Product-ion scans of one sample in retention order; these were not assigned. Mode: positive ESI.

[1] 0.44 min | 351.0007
strong (>30%): 186.995 262.979 268.997 344.983 345.184
medium (5-30%): 104.991 268.126 328.076 345.240 351.000
weak (<5%): 128.954 197.129 220.971 224.971 254.968 255.159 269.136 288.937 328.203 334.138

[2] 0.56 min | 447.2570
strong (>30%): 59.063 60.060 388.181
medium (5-30%): 60.083 61.056 61.090 105.072 106.073 122.068 147.067 268.128 360.919 387.179 412.173 414.174 430.130 430.191 431.235
weak (<5%): 60.093 121.064 284.203 318.212

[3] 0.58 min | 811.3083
strong (>30%): 409.163 425.137
medium (5-30%): 795.332 811.313

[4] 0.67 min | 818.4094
strong (>30%): 415.212 432.237
medium (5-30%): 119.087 281.138 387.181 404.206 445.236 818.413
weak (<5%): 135.081 267.122

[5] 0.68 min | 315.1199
strong (>30%): 149.059 225.197
medium (5-30%): 86.096 86.102 212.970 225.098 242.075 315.117
weak (<5%): 58.070 227.049 292.990 298.121

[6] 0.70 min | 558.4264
strong (>30%): 514.315 558.421
medium (5-30%): 175.132 233.173 291.214 415.210 443.258 514.178 541.392
weak (<5%): 143.118 437.197 472.117

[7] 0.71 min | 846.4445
strong (>30%): 415.212 432.238
medium (5-30%): 119.086 281.138 558.422 846.440
weak (<5%): 541.393

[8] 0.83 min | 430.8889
strong (>30%): 208.953 320.919 420.330 430.889
medium (5-30%): 98.984 135.114 195.122 210.950 253.220 318.923 420.286
weak (<5%): 59.060 128.961 151.092 191.177 240.996 274.963 292.910 297.243 344.961 385.312 386.325 388.863 420.243

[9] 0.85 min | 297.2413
strong (>30%): 88.023 116.054 148.024 297.243
medium (5-30%): 59.058 59.993 72.081 84.082 88.117 127.091 135.115 149.021 150.025 153.123 154.094 167.141 168.147 191.181 195.077 196.920 209.188 247.011 250.977 252.182 255.132 266.999 279.235 280.182

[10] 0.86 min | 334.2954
strong (>30%): 191.179 334.294
medium (5-30%): 135.116 153.127 193.186 223.064 225.042 225.060 227.042 242.247 286.277 297.240 299.060 299.251 301.060 332.273
weak (<5%): 132.101 136.123 137.120 149.131 192.185 224.063 226.039 229.022 283.028 286.263 316.271 317.281

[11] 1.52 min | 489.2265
strong (>30%): 489.229
medium (5-30%): 105.070 119.049 249.111 278.908 322.902 472.345
weak (<5%): 133.086 247.086 293.102 369.163 369.174 383.144

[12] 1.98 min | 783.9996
strong (>30%): 473.263 532.336 784.003
medium (5-30%): 104.107 327.289 492.344 529.328
weak (<5%): 510.354 529.830

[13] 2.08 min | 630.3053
strong (>30%): 512.361 630.305
medium (5-30%): 184.073 185.076 262.080 473.264 494.350 527.206 532.335
weak (<5%): 186.078 510.348 513.358 514.253 545.214 548.309 613.439

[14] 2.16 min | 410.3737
strong (>30%): 59.062 149.023 410.374
medium (5-30%): 167.034 279.159 391.283 393.309
weak (<5%): 393.252

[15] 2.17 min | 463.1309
strong (>30%): 413.266
medium (5-30%): 223.062 225.041 297.086 299.064 301.139 463.126
weak (<5%): 323.170 413.314 446.119

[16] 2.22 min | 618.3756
strong (>30%): 531.272 618.377
medium (5-30%): 88.112 397.196 411.183 548.296
weak (<5%): 133.065 263.130

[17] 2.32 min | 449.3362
strong (>30%): 59.062 449.336
medium (5-30%): 194.117 274.973 335.213 335.296 352.233 352.318 352.366 366.173
weak (<5%): 230.984 352.127 352.187 352.286 432.369

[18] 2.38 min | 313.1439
strong (>30%): 91.055 149.023 313.141
medium (5-30%): 205.086 212.133 296.191
weak (<5%): 57.071 59.063 88.112 211.116 212.092 239.076 271.014 277.198

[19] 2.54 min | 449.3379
strong (>30%): 59.062 149.023 449.336
medium (5-30%): 167.033 279.158 391.284

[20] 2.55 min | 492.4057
strong (>30%): 102.128 363.172 419.235 449.334 475.295 492.404
medium (5-30%): 251.047 307.108 449.292
weak (<5%): 60.083 325.223 391.298 423.225

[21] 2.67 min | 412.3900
strong (>30%): 59.062 376.318 412.388
medium (5-30%): 175.135 233.178 395.264
weak (<5%): 117.091 292.981 371.156

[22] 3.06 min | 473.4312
strong (>30%): 88.113 413.267 444.378 473.430
medium (5-30%): 88.077 444.346
weak (<5%): 301.142 414.277

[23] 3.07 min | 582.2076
strong (>30%): 582.207
medium (5-30%): 371.101 413.267 473.352 473.430
weak (<5%): 355.074 371.127 391.312 391.878 414.266 444.383 473.318 473.385 473.407 473.458 477.987

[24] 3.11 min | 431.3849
strong (>30%): 149.023 391.283 431.384
medium (5-30%): 163.149 167.033 173.131 209.155 209.176 226.180 228.197 244.191 250.178 279.158 408.308
weak (<5%): 81.072 131.084 147.116 149.131 175.148 191.075 191.145 198.183 211.167 227.183 266.175 371.230 386.324 406.295

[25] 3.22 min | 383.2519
strong (>30%): 327.289 383.252
medium (5-30%): 309.209 327.076 327.221 341.234 345.229 359.247
weak (<5%): 81.072 157.101 247.235 357.017

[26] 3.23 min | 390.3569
strong (>30%): 149.023 383.329 390.356
medium (5-30%): 167.035 245.223 279.162 341.237 355.282 359.246 373.310 383.254
weak (<5%): 327.219 349.061 383.280

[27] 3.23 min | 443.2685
strong (>30%): 327.220 345.231 443.266
medium (5-30%): 309.211 341.238 359.246 383.246 401.256
weak (<5%): 357.022 363.238 369.265 387.277 390.354

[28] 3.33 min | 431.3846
strong (>30%): 149.023 391.283 431.384
medium (5-30%): 163.148 175.147 181.158 193.159 228.195 244.190 245.175 250.176 279.156 408.313
weak (<5%): 121.104 131.085 167.033 173.130 198.184 206.151 209.179 211.171 226.180 236.163 266.174 276.248 371.267 386.327 408.280

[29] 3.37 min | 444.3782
strong (>30%): 59.062 444.379
medium (5-30%): 315.181 399.248 427.310
weak (<5%): 59.086 199.073 299.157 327.225 328.222 340.016 346.233 427.339 427.379

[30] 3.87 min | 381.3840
strong (>30%): 358.307 381.383
medium (5-30%): 336.326
weak (<5%): 208.963 319.297 341.093

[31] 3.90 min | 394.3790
strong (>30%): 59.062 394.378
medium (5-30%): 149.023 150.026 151.028 152.030 195.121 377.324

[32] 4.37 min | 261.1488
strong (>30%): 98.975 116.986 158.012 159.016 176.024 177.050 195.055 200.239 219.084
medium (5-30%): 96.958 99.978 134.992 153.010 158.991 177.007 177.027 178.012 178.045 195.014 195.066 196.019 219.121

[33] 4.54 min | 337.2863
strong (>30%): 303.305 321.313
medium (5-30%): 81.073 83.083 135.119 193.195 195.173 226.212 252.106 254.147 320.193 320.293
weak (<5%): 113.111 123.060 149.128 152.045 233.227

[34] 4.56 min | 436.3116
strong (>30%): 149.024 391.284 394.299 436.311
medium (5-30%): 167.034 279.159 376.289 392.283 396.393 412.308
weak (<5%): 71.088 113.134 261.148 338.342 419.317

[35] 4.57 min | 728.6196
strong (>30%): 149.023 391.284
medium (5-30%): 167.034 279.159 394.300 436.310
weak (<5%): 436.341

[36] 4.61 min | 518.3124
strong (>30%): 360.324 518.311
medium (5-30%): 198.989 458.287
weak (<5%): 180.980 399.274 476.301

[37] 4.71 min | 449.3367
strong (>30%): 59.063 413.265
medium (5-30%): 301.141 449.338

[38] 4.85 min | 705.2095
strong (>30%): 355.069 359.027 371.100 429.086 445.122 702.211 705.210
medium (5-30%): 223.063 225.049 285.009 297.080 299.063 356.068 357.067 358.067 360.028 361.029 372.100 373.098 374.101 430.087 431.084 432.084 446.120 447.116 448.115 667.177 670.170

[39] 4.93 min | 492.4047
strong (>30%): 102.128 413.267
medium (5-30%): 301.144 363.169 419.234 475.297 492.401
weak (<5%): 251.047 307.108

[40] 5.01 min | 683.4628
strong (>30%): 670.465 683.459
medium (5-30%): 59.062 625.407
weak (<5%): 505.351 519.334 642.446

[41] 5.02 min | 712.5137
strong (>30%): 683.460 712.513
medium (5-30%): 88.113 625.410
weak (<5%): 670.463 670.480

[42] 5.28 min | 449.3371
strong (>30%): 59.063 352.357 449.337

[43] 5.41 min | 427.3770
strong (>30%): 366.372
medium (5-30%): 88.113 139.111 185.116 203.127 315.251 331.333 349.348 410.281 427.373
weak (<5%): 88.077 262.985 279.092 296.297

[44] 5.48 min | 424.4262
strong (>30%): 59.062 411.430 424.424
medium (5-30%): 101.060 239.147 364.187 366.377 388.357 407.341
weak (<5%): 388.382 411.358

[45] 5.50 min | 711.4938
strong (>30%): 698.497 711.491
medium (5-30%): 59.062 653.436
weak (<5%): 230.249 372.379 515.374 519.367 533.375 698.338

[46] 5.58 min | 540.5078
strong (>30%): 504.437
medium (5-30%): 59.062 464.439 504.360 540.510
weak (<5%): 264.267 327.205

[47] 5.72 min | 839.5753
strong (>30%): 579.534
medium (5-30%): 822.547 839.572

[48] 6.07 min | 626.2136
strong (>30%): 297.082 299.062 519.138 626.214
medium (5-30%): 223.063 225.043 239.094 281.051 313.114 355.070 359.028 369.121 371.102 387.133 429.088 445.119 503.107 609.188
weak (<5%): 167.055 285.009 315.093 415.036

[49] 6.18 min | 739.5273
strong (>30%): 556.507 680.499

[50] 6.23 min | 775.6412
strong (>30%): 717.589
medium (5-30%): 184.073 775.641

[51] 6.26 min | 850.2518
strong (>30%): 579.533
medium (5-30%): 764.542 850.249
weak (<5%): 355.069 371.101

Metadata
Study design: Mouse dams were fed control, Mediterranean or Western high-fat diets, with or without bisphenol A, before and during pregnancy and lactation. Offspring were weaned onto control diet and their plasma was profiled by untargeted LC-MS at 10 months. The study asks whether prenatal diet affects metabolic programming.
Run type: standard
Material: lipid standards
Data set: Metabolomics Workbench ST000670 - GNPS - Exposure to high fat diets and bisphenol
